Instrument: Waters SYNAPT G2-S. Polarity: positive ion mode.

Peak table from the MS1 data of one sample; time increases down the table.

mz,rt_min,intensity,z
177.052,4.96,1.1e3,-
167.105,4.96,1.0e3,-
181.083,5.02,1.5e3,-
156.040,5.02,3.6e2,-
190.931,5.10,1.8e3,-
360.234,5.10,1.0e3,-
467.181,5.10,9.0e2,-
130.965,5.10,8.6e2,-
112.955,5.10,8.1e2,-
218.925,5.10,7.5e2,-
158.960,5.10,7.0e2,-
245.891,5.10,6.9e2,-
167.915,5.10,6.9e2,-
239.087,5.10,4.7e2,-
237.932,5.10,4.4e2,-
196.909,5.10,4.0e2,-
309.932,5.10,3.6e2,-
181.931,5.10,3.4e2,-
268.907,5.15,1.3e3,-
283.162,5.15,1.2e3,-
383.127,5.15,1.1e3,-
117.934,5.15,8.4e2,-
236.936,5.15,7.5e2,-
151.920,5.15,7.3e2,-
142.965,5.15,5.9e2,-
250.896,5.15,5.4e2,-
207.109,5.15,4.4e2,-
223.904,5.15,4.2e2,-
138.961,5.15,3.0e2,-
237.148,5.15,2.8e2,-
286.916,5.15,1.9e2,-
429.167,5.23,2.1e3,-
233.075,5.23,1.6e3,-
149.022,5.23,6.4e2,-
247.889,5.23,2.9e2,-
159.955,5.29,1.2e3,-
331.207,5.29,5.1e2,-
282.218,5.29,2.9e2,-
179.915,5.29,2.7e2,-
199.019,5.37,1.8e3,-
208.941,5.37,7.9e2,-
316.208,5.37,4.5e2,-
393.144,5.42,1.6e3,-
175.074,5.42,1.5e3,-
305.181,5.42,8.8e2,-
317.141,5.42,3.4e2,-
137.095,5.48,1.9e3,-
177.052,5.48,1.3e3,-
239.056,5.48,6.5e2,-
285.104,5.48,4.3e2,-
473.193,5.56,1.5e3,-
370.221,5.56,5.6e2,-
440.071,5.56,4.7e2,-
214.915,5.56,4.0e2,-
261.130,5.56,4.0e2,-
193.121,5.56,3.2e2,-
399.157,5.62,1.2e3,-
345.184,5.70,2.2e3,-
227.125,5.70,2.1e3,-
141.957,5.70,1.1e3,-
167.068,5.70,4.2e2,-
184.883,5.70,3.4e2,-
309.127,5.76,1.1e3,-
125.985,5.76,1.1e3,-
191.141,5.76,7.8e2,-
295.161,5.76,6.9e2,-
158.961,5.76,6.0e2,-
301.073,5.84,1.2e3,-
203.064,5.84,6.5e2,-
301.159,5.84,6.2e2,-
414.264,5.84,5.9e2,-
277.103,5.84,5.8e2,-
333.127,5.89,1.9e3,-
423.158,5.89,1.3e3,-
195.098,5.89,1.1e3,-
236.166,5.89,1.0e3,-
314.137,5.89,1.0e3,-
488.241,5.89,8.4e2,-
437.204,5.89,7.3e2,-
255.155,5.89,6.1e2,-
214.984,5.89,5.2e2,-
217.120,5.95,2.0e3,-
201.125,5.95,2.0e3,-
187.109,5.95,1.8e3,-
359.258,5.95,1.5e3,-
472.153,5.95,1.2e3,-
435.157,6.03,2.2e3,-
509.267,6.03,1.9e3,-
411.195,6.03,1.8e3,-
373.176,6.03,1.2e3,-
433.139,6.09,2.2e3,-
355.204,6.09,2.2e3,-
499.206,6.09,2.1e3,-
377.190,6.09,1.8e3,-
171.078,6.09,1.8e3,-
143.084,6.09,1.5e3,-
203.141,6.09,1.5e3,-
397.179,6.09,1.3e3,-
471.214,6.09,1.3e3,-
379.168,6.09,1.2e3,-
532.202,6.09,1.2e3,-
215.104,6.17,9.2e2,-
285.218,6.23,2.2e3,-
128.061,6.23,2.0e3,-
227.177,6.23,1.9e3,-
233.114,6.23,1.8e3,-
219.135,6.23,1.6e3,-
249.144,6.23,1.6e3,-
175.110,6.23,1.6e3,-
429.167,6.23,1.6e3,-
327.174,6.23,1.4e3,-
157.100,6.23,1.3e3,-
155.084,6.23,1.3e3,-
183.115,6.23,1.1e3,-
165.068,6.23,1.1e3,-
153.067,6.23,1.0e3,-
215.140,6.23,9.8e2,-
479.181,6.23,7.9e2,-
197.130,6.23,7.1e2,-
232.994,6.31,2.2e3,-
137.058,6.31,2.2e3,-
281.169,6.31,2.1e3,-
129.068,6.31,2.1e3,-
309.164,6.31,1.7e3,-
195.136,6.31,1.5e3,-
171.115,6.31,1.5e3,-
141.069,6.31,1.4e3,-
137.095,6.31,1.4e3,-
303.228,6.31,9.8e2,-
423.194,6.31,9.8e2,-
189.125,6.31,7.9e2,-
152.060,6.31,6.4e2,-
249.181,6.37,2.1e3,-
342.223,6.37,2.0e3,-
503.216,6.37,1.4e3,-
346.197,6.37,1.2e3,-
433.176,6.37,1.1e3,-
367.169,6.37,7.7e2,-
217.156,6.43,2.2e3,-
533.228,6.43,2.2e3,-
353.153,6.43,2.2e3,-
427.188,6.43,1.9e3,-
299.233,6.43,1.7e3,-
551.273,6.43,1.6e3,-
351.211,6.43,1.4e3,-
317.207,6.43,1.3e3,-
382.253,6.43,1.2e3,-
325.159,6.43,9.2e2,-
173.094,6.43,9.1e2,-
317.170,6.43,8.1e2,-
323.179,6.51,2.1e3,-
135.079,6.51,2.1e3,-
297.179,6.51,1.8e3,-
301.178,6.51,1.6e3,-
265.139,6.51,1.6e3,-
161.058,6.51,1.3e3,-
497.229,6.51,8.3e2,-
333.164,6.51,6.1e2,-
109.100,6.57,2.2e3,-
223.167,6.57,2.2e3,-
118.064,6.57,1.8e3,-
293.169,6.57,1.7e3,-
337.159,6.57,1.6e3,-
245.151,6.57,1.6e3,-
261.144,6.57,1.5e3,-
567.197,6.57,1.4e3,-
177.125,6.57,1.3e3,-
229.156,6.57,1.3e3,-
315.191,6.57,1.1e3,-
163.110,6.57,1.0e3,-
333.202,6.57,8.0e2,-
331.186,6.57,6.3e2,-
263.160,6.65,2.1e3,-
339.173,6.65,2.0e3,-
429.203,6.65,1.8e3,-
303.154,6.65,1.5e3,-
439.223,6.65,1.3e3,-
375.174,6.65,1.1e3,-
463.225,6.65,1.1e3,-
291.154,6.65,1.0e3,-
177.162,6.65,7.2e2,-
318.169,6.71,2.2e3,-
481.197,6.71,2.1e3,-
539.274,6.71,1.9e3,-
319.148,6.71,1.5e3,-
277.213,6.71,1.2e3,-
263.197,6.71,9.7e2,-
251.160,6.71,8.6e2,-
203.104,6.71,8.4e2,-
245.187,6.71,8.1e2,-
305.244,6.71,5.4e2,-
419.235,6.79,2.0e3,-
193.120,6.79,1.7e3,-
487.185,6.79,1.6e3,-
393.220,6.79,1.6e3,-
275.197,6.79,1.5e3,-
363.173,6.79,1.5e3,-
273.182,6.79,1.4e3,-
379.206,6.79,1.3e3,-
175.146,6.79,1.3e3,-
541.288,6.79,1.2e3,-
229.192,6.79,1.1e3,-
495.213,6.79,1.1e3,-
301.139,6.79,1.0e3,-
463.189,6.79,8.9e2,-
267.208,6.79,7.0e2,-
321.202,6.79,6.7e2,-
293.207,6.79,5.2e2,-
349.194,6.85,2.2e3,-
347.180,6.85,2.2e3,-
443.215,6.85,2.1e3,-
309.201,6.85,2.0e3,-
553.254,6.85,2.0e3,-
247.166,6.85,1.6e3,-
425.209,6.85,1.6e3,-
401.210,6.85,1.6e3,-
144.990,6.85,1.4e3,-
169.102,6.85,1.3e3,-
243.208,6.85,1.2e3,-
509.228,6.85,1.2e3,-
337.195,6.85,9.6e2,-
291.191,6.85,9.3e2,-
271.239,6.85,7.4e2,-
373.196,6.85,7.1e2,-
179.141,6.91,1.8e3,-
137.131,6.91,1.6e3,-
149.131,6.91,1.6e3,-
305.170,6.91,1.4e3,-
283.202,6.91,1.3e3,-
537.257,6.91,1.3e3,-
487.223,6.91,1.1e3,-
324.117,6.91,1.0e3,-
525.258,6.91,6.5e2,-
259.202,6.91,4.6e2,-
185.130,6.99,2.2e3,-
563.274,6.99,2.0e3,-
523.243,6.99,9.0e2,-
247.129,6.99,8.6e2,-
481.232,6.99,8.3e2,-
567.269,6.99,7.4e2,-
217.192,6.99,5.5e2,-
377.225,7.05,1.6e3,-
479.257,7.05,1.5e3,-
513.223,7.05,1.4e3,-
163.147,7.05,1.4e3,-
319.223,7.05,8.8e2,-
331.262,7.05,8.2e2,-
371.254,7.05,8.0e2,-
477.239,7.05,7.9e2,-
303.228,7.13,1.8e3,-
519.249,7.13,1.8e3,-
140.067,7.13,1.0e3,-
483.250,7.13,8.1e2,-
465.276,7.13,5.9e2,-
395.198,7.13,4.3e2,-
459.189,7.19,1.9e3,-
267.191,7.19,1.8e3,-
517.234,7.19,1.6e3,-
191.177,7.19,1.5e3,-
337.230,7.19,9.3e2,-
308.204,7.19,8.5e2,-
525.296,7.19,6.7e2,-
401.225,7.19,4.5e2,-
195.085,7.19,3.8e2,-
383.163,7.27,8.0e2,-
525.229,7.27,6.5e2,-
339.173,7.27,5.4e2,-
279.192,7.27,4.7e2,-
299.198,7.27,3.6e2,-
282.219,7.27,3.4e2,-
220.107,7.27,3.4e2,-
495.249,7.33,1.6e3,-
507.251,7.33,5.7e2,-
513.203,7.33,5.6e2,-
181.070,7.33,5.5e2,-
491.219,7.33,5.0e2,-
480.258,7.33,2.6e2,-
559.242,7.39,2.2e3,-
419.198,7.39,1.7e3,-
465.282,7.39,7.6e2,-
121.063,7.39,3.7e2,-
477.166,7.46,2.0e3,-
405.219,7.46,1.6e3,-
149.022,7.46,6.1e2,-
231.134,7.46,3.3e2,-
483.286,7.46,2.5e2,-
527.247,7.46,2.5e2,-
537.297,7.52,2.1e3,-
497.264,7.52,8.4e2,-
102.953,7.52,4.4e2,-
143.958,7.52,3.2e2,-
269.170,7.52,2.5e2,-
357.201,7.52,2.2e2,-
317.170,7.60,7.6e2,-
505.268,7.60,7.3e2,-
225.146,7.60,5.7e2,-
265.140,7.60,5.4e2,-
367.204,7.60,5.3e2,-
132.053,7.60,5.2e2,-
221.114,7.60,2.9e2,-
511.281,7.60,2.4e2,-
228.266,7.66,1.2e3,-
535.279,7.66,4.6e2,-
350.250,7.74,2.2e3,1
443.195,7.74,1.9e3,-
293.168,7.74,8.2e2,-
205.194,7.74,7.1e2,-
182.959,7.74,2.3e2,-
311.216,7.85,5.9e2,-
156.041,7.85,5.8e2,-
507.287,7.85,5.7e2,-
309.202,7.85,3.2e2,-
249.181,7.93,1.3e3,-
304.296,7.93,6.6e2,-
249.145,7.93,2.8e2,-
104.069,7.93,2.1e2,-
293.206,7.99,6.8e2,-
259.164,8.07,1.9e3,-
100.956,8.07,1.6e3,-
115.963,8.07,1.5e3,-
141.982,8.07,1.2e3,-
351.208,8.07,1.2e3,-
283.185,8.07,6.8e2,-
385.174,8.07,6.4e2,-
165.989,8.07,4.0e2,-
295.184,8.07,3.0e2,-
457.213,8.07,2.7e2,-
243.119,8.07,2.5e2,-
314.229,8.07,1.8e2,-
124.963,8.12,1.2e3,-
255.208,8.12,1.1e3,-
100.509,8.12,5.1e2,-
268.297,8.12,4.4e2,-
146.979,8.12,3.5e2,-
273.091,8.12,2.1e2,-
215.088,8.12,1.9e2,-
327.188,8.12,1.6e2,-
325.195,8.20,8.8e2,-
161.131,8.20,3.9e2,-
138.053,8.20,2.1e2,-
436.340,8.26,9.0e2,-
286.307,8.26,8.0e2,-
126.958,8.26,6.4e2,-
251.121,8.26,3.5e2,-
200.198,8.26,3.2e2,-
220.107,8.26,3.2e2,-
218.105,8.26,2.2e2,-
329.206,8.32,8.5e2,-
299.217,8.32,7.0e2,-
321.200,8.32,5.8e2,-
109.075,8.32,1.8e2,-
117.958,8.40,7.5e2,-
226.157,8.40,3.1e2,-
510.254,8.40,2.1e2,-
172.151,8.40,1.4e2,-
235.166,8.45,1.9e3,-
263.195,8.45,1.6e3,-
133.062,8.45,1.0e3,-
313.159,8.45,7.4e2,-
161.096,8.45,6.6e2,-
209.151,8.45,5.7e2,-
365.224,8.45,4.1e2,-
219.172,8.45,3.7e2,-
261.142,8.45,3.3e2,-
141.065,8.45,3.0e2,-
165.112,8.45,2.4e2,-
195.120,8.45,2.4e2,-
189.113,8.45,2.0e2,-
282.276,8.53,1.1e3,-
383.302,8.53,5.4e2,-
647.871,8.53,3.1e2,-
615.334,8.67,2.0e3,-
279.190,8.67,1.9e3,1
269.206,8.67,1.3e3,-
654.375,8.67,8.9e2,-
561.354,8.67,7.0e2,-
397.319,8.67,3.3e2,-
277.210,8.73,2.0e3,-
177.111,8.73,5.1e2,-
632.366,8.73,3.6e2,-
592.868,8.79,1.6e3,-
735.410,8.79,1.4e3,-
478.275,8.79,1.3e3,-
174.087,8.79,3.8e2,-
311.122,8.79,3.6e2,-
319.219,8.79,3.4e2,-
550.426,8.87,9.9e2,1
293.205,8.87,7.1e2,-
514.786,8.87,5.7e2,-
315.187,8.87,5.2e2,-
613.331,8.87,4.4e2,-
254.137,8.87,3.7e2,-
647.371,8.87,3.7e2,-
722.492,8.92,1.6e3,-
133.084,8.92,4.3e2,-
729.457,8.92,4.1e2,-
291.226,9.00,1.5e3,-
550.421,9.00,1.3e3,1
565.326,9.00,8.8e2,-
619.429,9.06,9.1e2,-
